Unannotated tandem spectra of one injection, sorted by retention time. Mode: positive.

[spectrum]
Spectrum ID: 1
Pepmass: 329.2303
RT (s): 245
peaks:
329.2297 [100]
151.0742 [10]
137.0588 [7]
203.1041 [7]
119.0509 [5]
94.0408 [5]

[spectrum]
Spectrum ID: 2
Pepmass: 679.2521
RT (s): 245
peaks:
151.0386 [100]
137.0599 [35]
437.1949 [33]
297.1115 [25]
339.1195 [24]
677.2421 [19]
307.0975 [17]
259.0963 [16]
438.1932 [16]
153.0542 [15]
509.1939 [14]
325.1113 [13]
676.2361 [13]
679.2467 [11]
321.0753 [11]
351.1201 [11]
526.1982 [10]
364.1270 [9]
191.0722 [9]
175.0747 [9]
499.1769 [9]
319.0979 [8]
326.1130 [8]
353.0992 [8]
375.1265 [7]
525.1938 [7]
527.2085 [6]
308.0985 [6]

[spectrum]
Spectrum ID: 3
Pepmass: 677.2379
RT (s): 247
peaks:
151.0392 [100]
325.1065 [65]
137.0604 [57]
293.0807 [47]
677.2383 [30]
319.0960 [29]
351.1214 [25]
526.1974 [23]
437.1940 [19]
294.0881 [18]
326.1112 [17]
265.0864 [15]
323.1291 [14]
152.0442 [12]
327.1238 [10]
527.1995 [10]
199.0777 [9]
499.1739 [9]
438.1977 [9]
471.1469 [9]
297.1150 [8]
375.1231 [8]
363.1212 [8]
339.1254 [8]
189.0546 [8]
417.1357 [8]
675.2200 [7]
291.1008 [7]

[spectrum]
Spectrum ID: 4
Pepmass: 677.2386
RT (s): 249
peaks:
151.0391 [100]
325.1071 [67]
293.0811 [41]
677.2377 [35]
137.0591 [34]
337.1428 [32]
526.1967 [28]
351.1208 [23]
319.0975 [21]
527.2061 [18]
326.1118 [17]
375.1234 [14]
323.1268 [13]
364.1316 [13]
499.1767 [12]
294.0840 [11]
163.0739 [11]
152.0434 [10]
265.0900 [10]
327.1208 [10]
297.1133 [10]
189.0532 [8]
321.1122 [8]
153.0544 [7]
437.1925 [7]
459.1414 [6]
199.0752 [5]
365.1290 [5]

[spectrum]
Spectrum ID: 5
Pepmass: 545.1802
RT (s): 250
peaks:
151.0395 [100]
364.1299 [29]
137.0597 [13]
221.1165 [12]
545.1724 [10]
326.1117 [7]
365.1324 [7]
363.1278 [7]
391.1180 [7]
362.1173 [7]
385.1360 [6]
219.0968 [6]
366.1425 [5]
147.0461 [5]
333.1130 [5]
525.1556 [5]
334.1117 [5]
324.1012 [4]
153.0548 [4]
177.0539 [4]
327.1169 [4]
325.1184 [4]
138.0643 [4]
133.0852 [4]

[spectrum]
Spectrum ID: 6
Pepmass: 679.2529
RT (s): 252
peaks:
151.0390 [100]
364.1309 [90]
137.0596 [90]
351.1566 [74]
527.2050 [51]
297.1123 [34]
365.1355 [27]
526.1974 [27]
325.1068 [25]
153.0546 [24]
191.0709 [22]
679.2503 [21]
159.0441 [20]
363.1221 [19]
528.2075 [19]
525.1906 [18]
293.0813 [17]
339.1222 [16]
362.1151 [16]
403.1502 [15]
352.1589 [14]
259.0968 [14]
163.0761 [13]
401.1383 [12]
677.2377 [12]
348.1484 [11]
385.1349 [11]
131.0492 [10]

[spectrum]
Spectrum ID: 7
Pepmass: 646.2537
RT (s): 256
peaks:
297.1124 [100]
201.0907 [30]
187.0742 [27]
333.1125 [26]
137.0597 [24]
335.1259 [21]
298.1147 [21]
321.1104 [14]
299.1263 [13]
521.1995 [11]
644.0095 [11]
347.1283 [11]
175.0759 [11]
303.1024 [8]
307.0948 [7]
334.1169 [7]
317.1187 [7]
151.0750 [6]
443.1553 [6]
336.1287 [6]
361.1468 [6]
315.0990 [6]
277.0855 [5]
188.0767 [5]
309.1137 [5]
265.0841 [5]
481.1630 [5]
490.1740 [4]

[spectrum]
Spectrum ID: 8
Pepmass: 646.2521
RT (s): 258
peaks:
297.1116 [100]
187.0754 [58]
201.0914 [56]
333.1126 [47]
137.0599 [35]
335.1283 [29]
321.1103 [21]
323.1264 [20]
347.1271 [20]
521.1956 [16]
298.1165 [14]
299.1251 [14]
309.1134 [14]
151.0754 [13]
317.1147 [13]
175.0754 [12]
291.1024 [12]
303.1050 [12]
334.1180 [12]
644.0065 [11]
307.0967 [9]
177.0919 [9]
336.1303 [9]
188.0800 [9]
202.0941 [8]
348.1340 [8]
522.1921 [7]
265.0833 [7]

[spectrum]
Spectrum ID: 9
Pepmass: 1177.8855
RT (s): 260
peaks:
357.2793 [100]
358.2824 [26]
375.2906 [14]
204.0865 [12]
138.0547 [10]
785.5946 [10]
339.2674 [6]
366.1359 [6]
168.0682 [6]
376.2938 [6]
151.0400 [5]
274.0889 [5]
786.5918 [4]
126.0581 [4]
243.2065 [3]

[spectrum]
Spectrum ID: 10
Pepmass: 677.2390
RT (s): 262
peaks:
151.0392 [100]
362.1160 [92]
524.1821 [88]
525.1887 [81]
350.1643 [72]
137.0601 [62]
401.1385 [58]
493.1624 [51]
363.1205 [47]
526.1946 [46]
523.1729 [35]
364.1295 [34]
507.1786 [34]
131.0496 [21]
207.1392 [20]
153.0537 [19]
159.0430 [19]
350.6657 [19]
387.1471 [18]
297.1125 [18]
494.1671 [18]
402.1437 [18]
509.1549 [17]
527.2001 [17]
239.0692 [17]
369.1144 [15]
175.1118 [15]
339.1177 [14]

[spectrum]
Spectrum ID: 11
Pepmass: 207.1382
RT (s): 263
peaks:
160.9906 [100]
137.0597 [67]
123.0436 [66]
179.0015 [56]
197.0128 [28]
122.0369 [11]
124.0491 [9]
180.0071 [8]
133.0652 [7]
138.0658 [7]
161.9959 [6]
107.0483 [5]
147.9826 [4]
184.0034 [4]
165.9930 [3]
119.0496 [3]
145.0668 [3]
132.9958 [3]
198.0171 [3]
119.0858 [3]

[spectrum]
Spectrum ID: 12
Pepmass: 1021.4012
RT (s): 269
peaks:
151.0388 [100]
204.0860 [18]
259.0957 [17]
337.1419 [16]
137.0596 [15]
497.1545 [15]
168.0655 [11]
339.1590 [11]
1004.3989 [11]
217.1144 [11]
138.0546 [10]
203.1082 [10]
1003.3857 [10]
483.1744 [10]
186.0762 [9]
297.1112 [9]
80.9477 [9]
311.1398 [8]
339.1239 [8]
151.0753 [7]
869.3688 [7]
1021.4052 [7]
309.1124 [6]
274.0927 [6]
366.1381 [6]
260.0969 [6]
199.1490 [6]
498.1596 [6]

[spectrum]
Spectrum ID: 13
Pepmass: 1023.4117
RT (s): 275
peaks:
151.0397 [100]
497.1589 [76]
498.1631 [21]
259.0977 [16]
205.1263 [15]
137.0584 [15]
1005.3992 [14]
138.0542 [14]
339.1274 [14]
359.1225 [13]
366.1426 [12]
689.2410 [11]
1006.4057 [10]
871.3687 [10]
363.1562 [10]
682.2380 [10]
152.0423 [9]
515.1687 [9]
870.3647 [9]
363.1326 [8]
1023.4031 [8]
151.0742 [7]
483.2054 [7]
203.1089 [6]
325.1033 [6]
673.2394 [6]
217.1211 [6]
516.1710 [6]

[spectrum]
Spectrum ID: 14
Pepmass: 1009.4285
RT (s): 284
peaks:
151.0395 [100]
483.1785 [69]
137.0599 [42]
484.1837 [23]
138.0557 [18]
205.1238 [16]
349.1422 [15]
217.1248 [15]
473.1948 [14]
259.0976 [12]
501.1938 [12]
485.1935 [12]
165.0910 [11]
152.0431 [10]
885.3785 [10]
151.0781 [9]
168.0674 [9]
177.0900 [8]
359.1316 [8]
339.1545 [8]
204.0894 [8]
341.1736 [7]
350.1520 [7]
360.1324 [7]
1009.4247 [7]
347.1284 [7]
187.1124 [6]
135.0427 [6]

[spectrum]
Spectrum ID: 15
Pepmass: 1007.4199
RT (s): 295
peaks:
151.0390 [100]
483.1797 [52]
337.1432 [25]
137.0600 [23]
484.1877 [18]
339.1460 [14]
205.1264 [11]
151.0774 [9]
377.1425 [9]
259.1025 [9]
347.1263 [9]
165.0912 [9]
484.1566 [9]
152.0445 [8]
341.1667 [8]
321.1158 [7]
135.0449 [7]
349.1474 [7]
274.0919 [6]
204.0813 [6]
338.1523 [6]
129.1003 [6]
206.1276 [6]
336.1326 [6]
203.1089 [5]
138.0585 [5]
525.1906 [5]

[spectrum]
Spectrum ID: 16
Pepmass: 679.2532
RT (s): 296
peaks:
353.1378 [100]
326.1150 [41]
151.0400 [26]
354.1405 [17]
352.1316 [15]
137.0603 [11]
339.1225 [10]
218.0975 [9]
293.1141 [8]
351.1304 [8]
459.1472 [8]
338.1184 [7]
327.1210 [7]
325.1156 [5]
189.0991 [5]

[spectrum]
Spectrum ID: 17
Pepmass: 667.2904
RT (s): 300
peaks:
151.0756 [100]
137.0598 [66]
135.0441 [48]
326.1169 [41]
217.1218 [34]
339.1270 [32]
622.0284 [29]
203.1057 [26]
341.1774 [24]
151.0379 [23]
159.0825 [21]
191.1087 [19]
667.2840 [15]
160.0839 [15]
173.0950 [13]
205.1221 [13]
152.0762 [13]
327.1216 [11]
189.0901 [11]
204.1123 [10]
308.1019 [9]
219.1400 [8]
165.0895 [8]
185.0940 [7]
475.1743 [7]
201.1264 [7]
177.0883 [7]
623.0306 [6]

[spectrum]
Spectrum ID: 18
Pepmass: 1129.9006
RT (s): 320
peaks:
359.2936 [100]
360.2977 [18]
341.2872 [13]
323.2762 [10]
361.3047 [10]
245.2200 [6]
177.1631 [5]
249.1831 [5]
181.1210 [5]
303.2318 [5]
205.1918 [5]

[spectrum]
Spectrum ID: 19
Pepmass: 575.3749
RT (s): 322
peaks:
575.3762 [100]
573.3423 [11]
572.0372 [3]
573.8408 [3]

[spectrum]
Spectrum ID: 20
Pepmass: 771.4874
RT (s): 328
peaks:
771.4844 [100]

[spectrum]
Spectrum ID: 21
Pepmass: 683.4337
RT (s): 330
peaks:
683.4339 [100]
375.2491 [3]

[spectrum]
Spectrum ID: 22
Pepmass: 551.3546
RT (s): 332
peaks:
551.3552 [100]
345.2391 [3]

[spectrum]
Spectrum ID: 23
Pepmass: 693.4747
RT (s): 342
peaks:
693.4759 [100]
151.0454 [5]

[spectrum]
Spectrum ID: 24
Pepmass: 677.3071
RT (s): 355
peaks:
677.3089 [100]
351.1569 [11]
429.1953 [9]
430.1985 [5]
355.2639 [5]
159.0406 [4]
427.1922 [3]
352.1626 [3]

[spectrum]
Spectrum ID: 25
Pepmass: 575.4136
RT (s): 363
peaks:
575.4115 [100]
413.3784 [11]
395.3647 [8]
87.0996 [3]

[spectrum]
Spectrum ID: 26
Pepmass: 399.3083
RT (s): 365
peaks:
399.3077 [100]
117.9578 [11]
115.9621 [8]
116.9704 [4]
161.9640 [3]
159.9725 [3]
126.9691 [2]
131.9726 [2]
393.9706 [2]
148.9656 [2]
289.9434 [2]
133.9721 [2]
83.0847 [2]

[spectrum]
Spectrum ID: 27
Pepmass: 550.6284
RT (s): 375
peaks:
550.6307 [100]

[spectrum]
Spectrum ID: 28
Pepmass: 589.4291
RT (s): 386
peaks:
589.4283 [100]
558.0182 [13]
586.0446 [4]

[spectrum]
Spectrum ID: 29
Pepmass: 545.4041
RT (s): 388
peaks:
545.4028 [100]
151.0407 [4]

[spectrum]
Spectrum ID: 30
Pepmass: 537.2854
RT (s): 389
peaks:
537.2864 [100]
509.2916 [31]
510.2988 [8]
497.2911 [6]
422.2435 [5]
436.2617 [5]

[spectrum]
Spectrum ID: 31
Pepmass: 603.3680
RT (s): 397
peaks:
355.2637 [100]
309.2580 [63]
337.2528 [29]
356.2661 [25]
215.1798 [16]
310.2606 [16]
245.1529 [13]
185.0970 [11]
147.1145 [7]
338.2526 [7]
319.2434 [6]
227.1420 [5]
227.1835 [5]
125.0952 [5]
145.1005 [4]
161.1328 [4]
261.1854 [4]
373.2709 [4]
109.1020 [4]
159.1175 [3]
207.1357 [3]
135.1152 [3]

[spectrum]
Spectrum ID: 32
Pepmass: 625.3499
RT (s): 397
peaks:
622.0284 [100]
623.0312 [27]
540.0059 [13]
477.9893 [5]
558.0168 [4]
395.2565 [3]
393.9703 [3]

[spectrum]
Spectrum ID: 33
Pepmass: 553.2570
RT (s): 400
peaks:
550.6286 [100]
553.2541 [96]
551.6309 [59]
298.3452 [5]

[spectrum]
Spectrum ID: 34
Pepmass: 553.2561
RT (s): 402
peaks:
550.6276 [100]
553.2573 [57]
551.6329 [36]
419.1828 [7]
298.3481 [7]

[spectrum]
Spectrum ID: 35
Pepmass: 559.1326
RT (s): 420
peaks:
559.1314 [100]
301.2103 [4]
223.0644 [3]
358.0648 [3]
371.1646 [2]
301.0625 [2]

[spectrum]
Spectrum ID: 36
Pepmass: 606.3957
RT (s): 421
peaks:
606.3943 [100]
357.2805 [11]
603.4515 [5]
141.8700 [4]
604.4308 [4]

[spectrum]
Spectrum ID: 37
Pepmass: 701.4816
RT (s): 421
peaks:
701.4813 [100]
371.1657 [2]
659.2825 [2]
660.2944 [1]

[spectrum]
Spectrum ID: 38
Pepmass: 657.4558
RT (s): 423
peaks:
657.4544 [100]

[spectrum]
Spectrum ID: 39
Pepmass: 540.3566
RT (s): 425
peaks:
540.3561 [100]
371.1655 [14]
497.2815 [12]
355.0681 [8]
537.2917 [7]
223.0603 [7]
256.2648 [6]
311.2897 [6]
282.2794 [6]
284.2971 [6]
281.0486 [5]
538.6191 [5]
538.2883 [5]

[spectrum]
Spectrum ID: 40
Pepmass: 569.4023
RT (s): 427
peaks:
569.4045 [100]
311.2957 [12]
142.9373 [10]
215.1278 [10]
371.1660 [8]
164.9199 [6]
566.6122 [5]
284.2974 [4]
219.1715 [4]

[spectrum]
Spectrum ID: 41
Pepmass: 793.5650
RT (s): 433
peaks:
793.5637 [100]
791.5265 [3]
326.1645 [3]

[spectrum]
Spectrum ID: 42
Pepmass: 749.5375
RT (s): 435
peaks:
749.5419 [100]
164.9218 [3]

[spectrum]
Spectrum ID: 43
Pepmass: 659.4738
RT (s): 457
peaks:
659.4709 [100]
136.0618 [4]
495.2678 [4]
607.4053 [3]
551.3231 [3]
184.8894 [2]
80.9477 [2]

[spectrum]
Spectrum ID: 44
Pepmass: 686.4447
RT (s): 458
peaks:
686.4471 [100]
184.8907 [2]
195.0026 [2]
429.3363 [2]

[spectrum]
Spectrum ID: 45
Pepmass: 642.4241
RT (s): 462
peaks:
642.4252 [100]
312.2974 [4]
133.0860 [3]
283.1194 [3]
640.9080 [3]
115.9664 [3]
242.8496 [3]
164.9184 [2]
213.9322 [2]
311.3000 [2]

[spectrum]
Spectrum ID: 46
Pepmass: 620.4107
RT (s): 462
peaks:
540.0060 [100]
477.9902 [42]
558.0165 [33]
393.9714 [28]
620.4102 [26]
475.9927 [23]
455.9884 [20]
413.9776 [15]
415.9732 [14]
331.9547 [11]
541.0099 [11]
351.9603 [9]
289.9455 [8]
457.9847 [6]
269.9381 [5]
290.9274 [5]
478.9875 [5]
373.9642 [4]
395.9682 [4]
291.9401 [4]
287.9478 [4]
329.9613 [4]
353.9563 [4]
125.9927 [4]
248.9814 [4]
333.9499 [4]
559.0212 [4]
311.9471 [3]

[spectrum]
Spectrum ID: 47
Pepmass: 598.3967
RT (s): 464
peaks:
598.3964 [100]
184.8882 [2]
164.9233 [2]
596.5887 [2]
80.9479 [1]
312.3143 [1]

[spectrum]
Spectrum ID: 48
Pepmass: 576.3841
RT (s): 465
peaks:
576.3837 [100]
573.4477 [2]

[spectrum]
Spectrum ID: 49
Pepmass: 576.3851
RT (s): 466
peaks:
576.3832 [100]
184.8898 [2]
125.1091 [1]
573.4010 [1]

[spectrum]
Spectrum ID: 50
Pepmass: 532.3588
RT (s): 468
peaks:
532.3578 [100]
363.1756 [3]
89.0611 [3]
184.8884 [2]
529.4231 [2]
133.0876 [2]
284.8181 [1]

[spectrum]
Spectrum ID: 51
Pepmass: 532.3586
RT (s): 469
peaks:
532.3569 [100]
184.8867 [4]
82.9457 [3]
529.4212 [3]
242.8477 [3]
284.8193 [3]
282.2776 [3]
